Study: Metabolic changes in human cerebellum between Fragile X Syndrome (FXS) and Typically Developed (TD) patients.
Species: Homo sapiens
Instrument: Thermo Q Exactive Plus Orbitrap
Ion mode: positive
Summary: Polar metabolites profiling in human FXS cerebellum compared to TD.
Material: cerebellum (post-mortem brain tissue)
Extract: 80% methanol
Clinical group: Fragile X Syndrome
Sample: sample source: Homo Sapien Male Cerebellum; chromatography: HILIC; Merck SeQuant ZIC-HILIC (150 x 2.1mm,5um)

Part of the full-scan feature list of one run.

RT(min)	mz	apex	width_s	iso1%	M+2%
4.23	219.134	4.7e5	28	9	-
4.25	257.113	1.4e6	16	12	-
4.25	171.113	1.3e6	6	-	-
4.28	146.980	3.9e5	9	-	-
4.32	122.081	2.7e6	15	-	-
4.32	260.160	3.4e5	22	-	-
4.35	136.062	8.1e5	6	-	-
4.35	90.092	3.5e5	15	-	-
4.37	130.159	9.1e5	16	-	-
4.40	171.113	1.3e6	15	-	-
4.45	136.062	2.7e6	10	6	-
4.45	104.071	4.2e5	19	-	-
4.47	220.118	4.5e6	19	10	4
4.47	156.991	6.6e5	130	-	-
4.52	114.066	1.9e7	4	4	-
4.52	88.076	4.7e6	10	-	-
4.52	215.139	2.3e5	35	13	-
4.59	74.097	4.7e6	20	-	-
4.59	114.091	2.5e5	6	-	-
4.59	118.123	2.1e5	47	-	-
4.62	92.037	4.9e5	42	-	-
4.64	114.066	7.9e7	13	0	-
4.64	227.125	4.2e6	12	9	-
4.64	115.070	3.7e6	13	2	-
4.66	136.048	6.3e5	15	5	-
4.66	139.123	4.9e5	10	-	-
4.69	74.097	4.6e6	12	-	-
4.69	115.063	7.9e5	7	5	-
4.69	118.086	4.2e5	16	-	-
4.69	90.092	3.8e5	13	-	-
4.69	83.061	3.4e5	186	-	-
4.69	114.072	2.3e5	16	-	-
4.71	130.159	9.5e5	13	-	-
4.71	218.139	4.5e5	19	11	-
4.71	171.076	3.9e5	20	11	-
4.71	325.154	3.3e5	17	13	-
4.76	156.991	7.2e5	20	-	-
4.76	90.092	3.9e5	6	-	-
4.79	166.086	1.1e7	7	10	-
4.79	171.113	1.4e6	17	-	-
4.79	95.061	3.6e5	42	-	-
4.81	88.076	5.1e6	29	-	-
4.81	120.081	4.8e6	13	9	70
4.81	103.055	3.6e5	13	8	-
4.81	83.061	3.3e5	6	-	-
4.83	234.077	9.9e5	18	6	4
4.83	72.081	8.2e5	16	-	-
4.83	250.051	7.8e5	13	10	10
4.83	333.169	2.5e5	12	13	-
4.86	130.159	1.0e6	6	-	-
4.86	175.108	2.4e5	22	10	-
4.88	171.113	1.5e6	9	-	-
4.88	141.066	4.0e5	7	-	-
4.91	100.112	5.9e5	20	-	-
4.93	115.123	1.1e6	22	-	-
4.93	72.081	7.5e5	9	-	-
4.93	104.071	4.7e5	12	-	-
4.96	137.046	2.4e7	4	-	-
4.96	159.028	8.1e5	4	-	-
4.96	118.086	4.8e5	12	-	-
4.96	139.123	4.8e5	33	-	-
4.96	229.155	2.7e5	18	13	-
4.98	129.102	3.6e5	58	-	-
5.01	137.039	4.6e5	13	-	-
5.03	113.108	5.0e6	210	-	-
5.03	115.123	1.2e6	7	-	-
5.03	141.066	7.9e5	13	8	-
5.05	156.981	8.0e5	38	-	-
5.05	92.037	4.7e5	15	-	-
5.05	89.079	2.4e5	98	-	-
5.08	138.043	1.3e6	4	6	-
5.10	137.046	9.4e7	10	6	-
5.10	182.104	7.3e6	13	8	-
5.10	159.028	3.7e6	10	5	-
5.10	130.159	1.1e6	20	-	-
5.10	295.066	1.0e6	15	10	-
5.10	111.092	6.4e5	4	-	-
5.10	90.092	4.7e5	12	-	-
5.10	114.092	2.9e5	31	-	-
5.13	74.097	5.1e6	26	-	-
5.13	175.002	1.5e6	17	5	7
5.13	138.043	1.3e6	15	6	-
5.13	114.111	3.1e5	57	-	-
5.13	98.097	2.2e5	187	-	-
5.15	83.061	3.2e5	19	-	-
5.15	86.097	2.7e5	6	-	-
5.17	115.123	1.2e6	17	-	-
5.17	95.061	4.0e5	42	-	-
5.17	87.092	3.4e5	102	-	-
5.20	111.092	6.5e5	23	-	-
5.20	118.086	5.0e5	16	-	-
5.20	75.100	2.7e5	67	-	-
5.20	89.108	2.4e5	83	-	-
5.27	74.097	5.3e6	19	-	-
5.27	86.097	2.4e6	7	5	-
5.27	92.037	4.2e5	28	-	-
5.30	139.123	4.1e5	6	-	-
5.32	132.102	9.6e6	13	0	-
5.32	133.105	6.5e5	15	3	-
5.32	144.102	3.1e5	10	9	-
5.37	130.159	9.5e5	13	-	-
5.37	333.169	2.4e5	16	12	-
5.44	137.046	3.3e6	6	-	-
5.44	122.081	3.1e6	26	-	-
5.44	115.123	9.7e5	7	-	-
5.44	76.076	2.5e5	7	-	-
5.44	87.092	2.5e5	12	-	-
5.47	144.982	2.4e6	6	-	-
5.47	146.980	1.1e6	6	-	-
5.54	171.113	1.3e6	15	-	-
5.54	115.123	9.3e5	7	-	-
5.54	83.061	3.5e5	25	-	-
5.54	76.076	3.4e5	10	-	-
5.54	129.102	3.3e5	18	-	-
5.56	111.092	5.8e5	13	-	-
5.56	139.123	4.1e5	25	-	-
5.56	186.112	3.0e5	16	14	-
5.59	118.086	1.5e6	7	-	-
5.61	204.123	6.5e6	16	10	1
5.61	219.097	2.6e6	18	11	-
5.61	264.155	2.5e5	16	13	-
5.64	130.050	3.2e5	19	8	-
5.64	137.042	3.0e5	7	-	-
5.64	75.100	2.8e5	16	-	-
5.66	269.088	5.7e6	16	11	1
5.66	132.102	4.9e6	9	-	-
5.66	314.146	1.0e6	16	15	-
5.66	90.092	4.4e5	26	-	-
5.66	150.058	4.2e5	4	-	-
5.66	357.188	3.2e5	17	16	-
5.66	559.150	2.7e5	12	18	-
5.69	137.046	1.7e7	15	6	-
5.69	86.097	2.0e6	13	6	-
5.69	291.070	1.9e6	16	11	1
5.69	95.061	3.5e5	12	-	-
5.69	138.043	2.4e5	16	-	-
5.71	307.044	1.6e6	16	11	8
5.71	171.113	1.4e6	7	-	-
5.71	390.161	3.0e5	16	18	-
5.73	122.081	3.3e6	9	-	-
5.73	156.991	1.0e6	54	-	-
5.76	118.086	7.8e6	13	6	-
5.76	88.076	5.0e6	32	-	-
5.76	72.081	7.0e5	41	-	-
5.76	175.071	6.0e5	13	7	-
5.76	83.061	3.4e5	89	-	-
5.76	87.092	2.9e5	13	-	-
5.81	150.058	5.8e6	12	6	5
5.81	133.032	1.5e6	10	5	6
5.81	247.092	5.6e5	13	10	-
5.81	104.053	4.2e5	12	-	-
5.83	122.081	3.4e6	22	-	-
5.83	133.032	1.6e6	12	5	6
5.86	74.097	5.3e6	6	-	-
5.86	205.097	1.9e6	13	11	-
5.86	188.071	1.4e6	15	12	-
5.88	90.092	4.1e5	7	-	-
5.90	74.097	5.6e6	12	-	-
5.90	156.991	1.1e6	10	-	-
5.90	248.149	3.4e5	15	11	-
5.90	89.079	2.6e5	38	-	-
5.93	130.159	1.2e6	29	-	-
5.93	104.071	5.3e5	44	-	-
5.93	189.087	4.4e5	15	9	-
5.95	144.982	6.8e5	6	-	-
5.95	146.980	3.4e5	6	-	-
5.98	156.981	8.6e5	54	-	-
6.00	156.991	1.2e6	6	-	-
6.00	201.087	3.0e5	13	10	-
6.00	75.100	3.0e5	25	-	-
6.00	161.092	2.7e5	16	7	-
6.03	87.092	2.6e5	23	-	-
6.08	90.092	4.6e5	18	-	-
6.10	74.097	6.0e6	7	-	-
6.10	115.123	9.2e5	18	-	-
6.12	112.051	9.4e5	12	4	2
6.12	244.093	6.2e5	13	11	-
6.12	204.087	2.9e5	15	11	-
6.15	130.159	1.1e6	16	-	-
6.17	282.120	6.9e5	13	13	-
6.20	115.964	2.4e5	56	-	-
6.22	74.097	6.3e6	9	5	-
6.27	156.991	1.4e6	18	-	-
6.32	74.097	6.7e6	10	-	-
6.32	88.076	5.3e6	10	-	-
6.32	152.057	3.5e6	12	6	-
6.32	137.046	1.9e6	6	-	-
6.32	171.113	1.7e6	15	-	-
6.32	111.092	1.2e6	37	-	-
6.32	100.112	8.7e5	178	-	-
6.32	114.066	7.3e5	6	-	-
6.32	132.077	7.1e5	6	-	-
6.32	139.123	6.4e5	10	-	-
6.32	129.102	5.9e5	75	6	-
6.32	90.092	4.9e5	15	-	-
6.32	95.061	3.8e5	38	-	-
6.32	167.154	3.1e5	6	-	-
6.32	114.092	3.1e5	99	11	-
6.32	114.111	3.0e5	156	-	-
6.32	104.107	3.0e5	6	-	-
